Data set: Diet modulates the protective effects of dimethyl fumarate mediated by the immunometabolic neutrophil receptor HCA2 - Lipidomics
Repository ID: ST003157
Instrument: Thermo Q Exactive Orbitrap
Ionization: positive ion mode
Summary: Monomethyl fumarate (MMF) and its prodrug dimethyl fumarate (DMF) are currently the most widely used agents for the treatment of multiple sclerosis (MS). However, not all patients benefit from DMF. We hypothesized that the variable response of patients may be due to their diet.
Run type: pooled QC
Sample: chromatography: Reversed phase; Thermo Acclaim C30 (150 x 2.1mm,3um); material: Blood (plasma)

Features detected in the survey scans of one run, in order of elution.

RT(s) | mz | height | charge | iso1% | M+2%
1116 | 1016.765 | 3.9e6 | 1 | 69 | -
1116 | 1021.724 | 2.0e6 | 1 | 54 | -
1116 | 910.748 | 1.3e6 | 1 | 45 | -
1116 | 915.703 | 4.8e5 | - | - | -
1116 | 1590.280 | 4.5e5 | - | - | -
1119 | 893.719 | 2.0e6 | - | - | -
1119 | 854.741 | 1.8e6 | 1 | 60 | -
1119 | 947.578 | 1.3e6 | - | - | -
1119 | 918.810 | 1.2e6 | 1 | 44 | -
1119 | 859.697 | 1.1e6 | 1 | 79 | -
1119 | 881.758 | 9.6e5 | - | - | -
1119 | 960.762 | 7.5e5 | 1 | 54 | -
1119 | 1616.297 | 6.3e5 | - | - | -
1119 | 857.756 | 4.4e5 | - | - | -
1122 | 1459.283 | 1.1e7 | 1 | 105 | 59
1122 | 733.573 | 1.0e7 | 1 | 41 | 18
1122 | 493.424 | 9.5e6 | 1 | 41 | -
1122 | 916.737 | 9.3e6 | 1 | 68 | -
1122 | 549.486 | 7.6e6 | 1 | 38 | -
1122 | 759.588 | 7.4e6 | 1 | 50 | 18
1122 | 785.585 | 4.3e6 | - | - | -
1122 | 721.633 | 3.0e6 | 1 | 51 | -
1122 | 1428.182 | 2.9e6 | 1 | 114 | 59
1122 | 811.600 | 2.8e6 | 1 | 60 | -
1122 | 914.779 | 2.8e6 | 1 | 92 | -
1122 | 1454.196 | 2.6e6 | 1 | 94 | 45
1122 | 888.764 | 2.2e6 | 1 | 71 | -
1122 | 753.669 | 1.8e6 | - | - | -
1122 | 1481.207 | 1.5e6 | - | - | -
1122 | 754.663 | 1.5e6 | 1 | 65 | -
1122 | 780.680 | 1.4e6 | 1 | 43 | -
1122 | 1506.210 | 1.1e6 | - | - | -
1122 | 921.561 | 1.1e6 | 1 | 47 | -
1122 | 775.556 | 1.1e6 | - | - | -
1122 | 1480.207 | 1.0e6 | - | - | -
1122 | 989.548 | 1.0e6 | 1 | 59 | -
1122 | 853.574 | 9.9e5 | - | - | -
1122 | 779.686 | 8.6e5 | - | - | -
1122 | 923.763 | 8.3e5 | 1 | 75 | -
1122 | 802.574 | 8.2e5 | - | - | -
1122 | 892.792 | 7.8e5 | 1 | 74 | -
1122 | 801.574 | 7.3e5 | - | - | -
1122 | 1015.563 | 7.0e5 | - | - | -
1122 | 1057.534 | 6.9e5 | - | - | -
1124 | 524.475 | 3.1e6 | - | - | -
1124 | 845.661 | 3.1e6 | 1 | 55 | -
1124 | 897.750 | 1.8e6 | 1 | 50 | -
1124 | 1592.298 | 1.6e6 | - | - | -
1124 | 871.734 | 1.4e6 | 1 | 29 | -
1124 | 1540.268 | 1.1e6 | 1 | 79 | -
1124 | 1354.200 | 9.1e5 | 1 | 84 | -
1124 | 1618.311 | 9.0e5 | 1 | 108 | -
1124 | 1566.284 | 6.2e5 | 1 | 108 | -
1124 | 685.611 | 4.3e5 | - | - | -
1124 | 914.726 | 4.2e5 | - | - | -
1127 | 1490.255 | 8.6e6 | 1 | 99 | 53
1127 | 465.392 | 1.2e6 | - | - | -
1127 | 884.733 | 1.1e6 | 1 | 61 | -
1127 | 577.517 | 1.1e6 | 1 | 43 | -
1127 | 1485.298 | 9.6e5 | 1 | 121 | -
1127 | 1380.225 | 7.1e5 | - | - | -
1127 | 595.470 | 3.8e5 | - | - | -
1130 | 547.471 | 1.0e7 | 1 | 36 | -
1130 | 1516.271 | 4.7e6 | 1 | 99 | 55
1130 | 785.605 | 3.5e6 | - | - | -
1130 | 520.443 | 3.5e6 | - | - | -
1130 | 814.690 | 3.3e6 | 1 | 58 | -
1130 | 819.645 | 1.7e6 | 1 | 46 | -
1130 | 1642.316 | 1.5e6 | 1 | 108 | 98
1130 | 787.601 | 1.3e6 | - | - | -
1130 | 1668.328 | 9.8e5 | 1 | 109 | 62
1130 | 1692.330 | 7.3e5 | - | - | -
1130 | 597.486 | 6.6e5 | - | - | -
1130 | 551.502 | 6.4e5 | - | - | -
1130 | 806.695 | 5.8e5 | - | - | -
1130 | 875.711 | 3.4e5 | - | - | -
1130 | 658.645 | 3.1e5 | - | - | -
1130 | 666.674 | 2.9e5 | - | - | -
1130 | 1131.873 | 2.5e5 | - | - | -
1132 | 1013.697 | 3.0e6 | 1 | 62 | 39
1132 | 963.681 | 2.8e6 | 1 | 64 | 26
1132 | 1694.346 | 2.0e6 | 1 | 103 | 69
1132 | 575.502 | 1.7e6 | 1 | 38 | -
1132 | 601.518 | 1.7e6 | 1 | 47 | -
1132 | 491.408 | 1.5e6 | 1 | 31 | -
1132 | 1542.285 | 1.5e6 | 1 | 116 | 61
1132 | 636.664 | 1.3e6 | 1 | 48 | -
1132 | 633.578 | 1.3e6 | 1 | 50 | -
1132 | 811.619 | 8.8e5 | - | - | -
1132 | 1034.789 | 8.6e5 | - | - | -
1132 | 659.593 | 7.9e5 | 1 | 41 | -
1132 | 984.774 | 7.7e5 | 1 | 67 | -
1132 | 1720.362 | 6.2e5 | 1 | 125 | -
1132 | 1873.431 | 5.7e5 | - | - | -
1132 | 593.585 | 4.5e5 | - | - | -
1132 | 1157.890 | 3.4e5 | - | - | -
1132 | 905.741 | 3.3e5 | - | - | -
1132 | 834.716 | 3.0e5 | - | - | -
1132 | 983.779 | 2.9e5 | - | - | -
1132 | 619.600 | 2.8e5 | - | - | -
1132 | 783.571 | 2.3e5 | - | - | -
1135 | 685.551 | 4.4e5 | 1 | 62 | -
1135 | 908.737 | 2.9e5 | 1 | 42 | -
1135 | 1770.382 | 2.8e5 | 1 | 158 | -
1137 | 519.440 | 9.7e6 | - | - | -
1137 | 1568.303 | 2.0e6 | 1 | 116 | 65
1137 | 895.742 | 1.5e6 | 1 | 49 | -
1137 | 1746.377 | 1.2e6 | 1 | 106 | -
1137 | 1595.322 | 1.1e6 | 1 | 58 | -
1137 | 1796.396 | 8.3e5 | 1 | 107 | -
1137 | 1671.353 | 6.8e5 | - | - | -
1137 | 887.651 | 4.0e5 | - | - | -
1140 | 599.502 | 5.9e6 | 1 | 47 | -
1140 | 837.635 | 5.0e6 | 1 | 58 | 22
1140 | 1620.334 | 5.0e6 | 1 | 108 | 58
1140 | 799.680 | 4.0e6 | 1 | 56 | 20
1140 | 858.728 | 1.6e6 | 1 | 56 | -
1140 | 711.568 | 1.2e6 | 1 | 55 | -
1140 | 1697.367 | 1.1e6 | 1 | 63 | -
1140 | 889.650 | 7.7e5 | - | - | -
1140 | 700.657 | 5.7e5 | 1 | 53 | -
1140 | 857.731 | 5.4e5 | - | - | -
1140 | 1025.624 | 5.0e5 | - | - | -
1140 | 660.664 | 4.0e5 | - | - | -
1140 | 1093.612 | 3.7e5 | - | - | -
1140 | 934.756 | 2.7e5 | 1 | 82 | -
1140 | 635.536 | 2.2e5 | - | - | -
1142 | 936.764 | 1.2e6 | 1 | 68 | -
1142 | 941.720 | 8.8e5 | - | - | -
1142 | 1042.817 | 2.3e5 | - | - | -
1142 | 870.724 | 2.1e5 | - | - | -
1145 | 1216.386 | 3.7e6 | 1 | 117 | -
1145 | 1350.371 | 8.3e5 | 1 | 130 | -
1145 | 1531.290 | 3.0e5 | - | - | -
1145 | 888.654 | 3.0e5 | - | - | -
1145 | 859.678 | 2.5e5 | - | - | -
1147 | 866.722 | 9.7e6 | 1 | 58 | -
1147 | 726.660 | 5.6e6 | 1 | 51 | 13
1147 | 871.677 | 5.0e6 | 1 | 59 | -
1147 | 731.615 | 4.6e6 | 1 | 44 | 11
1147 | 845.661 | 4.5e6 | 1 | 60 | -
1147 | 752.675 | 4.2e6 | 1 | 52 | 14
1147 | 757.630 | 2.7e6 | 1 | 49 | 12
1147 | 1772.396 | 1.4e6 | 1 | 102 | -
1147 | 1723.383 | 1.2e6 | - | - | -
1147 | 509.456 | 1.2e6 | 1 | 35 | -
1147 | 535.471 | 6.9e5 | - | - | -
1147 | 854.722 | 6.4e5 | 1 | 53 | -
1147 | 904.737 | 5.9e5 | - | - | -
1147 | 481.424 | 5.3e5 | - | - | -
1147 | 689.584 | 4.9e5 | 1 | 39 | -
1147 | 865.688 | 4.9e5 | - | - | -
1147 | 1823.418 | 4.6e5 | - | - | -
1147 | 1158.899 | 4.0e5 | - | - | -
1147 | 861.737 | 3.7e5 | - | - | -
1147 | 1106.871 | 3.0e5 | 1 | 77 | -
1147 | 507.440 | 2.8e5 | - | - | -
1147 | 702.862 | 2.7e5 | - | - | -
1147 | 832.713 | 2.5e5 | 1 | 57 | -
1147 | 675.589 | 2.1e5 | - | - | -
1149 | 840.706 | 9.6e6 | 1 | 51 | -
1149 | 989.697 | 6.8e6 | 1 | 69 | 38
1149 | 1874.442 | 2.7e6 | 1 | 150 | -
1149 | 1018.781 | 2.7e6 | 1 | 68 | -
1149 | 1010.790 | 2.4e6 | 1 | 59 | 27
1149 | 1924.458 | 1.8e6 | 1 | 145 | -
1149 | 930.753 | 1.2e6 | 1 | 70 | -
1149 | 735.568 | 1.1e6 | 1 | 61 | -
1149 | 1041.713 | 8.7e5 | 1 | 75 | -
1149 | 621.487 | 8.5e5 | 1 | 43 | -
1149 | 1009.796 | 7.3e5 | - | - | -
1149 | 1044.795 | 5.3e5 | 1 | 103 | -
1149 | 1848.427 | 5.3e5 | 1 | 111 | -
1149 | 1633.337 | 5.1e5 | 1 | 53 | -
1149 | 861.636 | 4.8e5 | - | - | -
1149 | 935.708 | 4.6e5 | 1 | 75 | -
1149 | 1177.687 | 4.2e5 | - | - | -
1149 | 903.733 | 4.2e5 | - | - | -
1149 | 1127.670 | 3.5e5 | 1 | 81 | -
1149 | 1684.359 | 3.2e5 | - | - | -
1149 | 811.603 | 2.8e5 | - | - | -
1149 | 980.768 | 2.7e5 | 1 | 66 | -
1149 | 828.706 | 2.6e5 | - | - | -
1149 | 923.806 | 2.2e5 | - | - | -
1152 | 1023.740 | 1.2e6 | 1 | 65 | -
1152 | 1798.408 | 8.2e5 | 1 | 173 | -
1152 | 730.612 | 7.3e5 | - | - | -
1152 | 1132.886 | 6.7e5 | 1 | 78 | 32
1152 | 545.456 | 4.8e5 | 1 | 31 | -
1152 | 1049.755 | 4.2e5 | 1 | 56 | -
1152 | 836.733 | 3.3e5 | - | - | -
1155 | 897.693 | 1.1e7 | 1 | 65 | -
1155 | 847.677 | 6.4e6 | - | - | -
1155 | 939.683 | 3.8e6 | 1 | 67 | 34
1155 | 1824.425 | 1.9e6 | 1 | 118 | -
1155 | 960.775 | 1.4e6 | 1 | 61 | 51
1155 | 889.667 | 1.2e6 | 1 | 63 | -
1155 | 922.762 | 1.2e6 | - | - | -
1155 | 783.646 | 1.1e6 | 1 | 53 | -
1155 | 913.666 | 9.2e5 | 1 | 69 | -
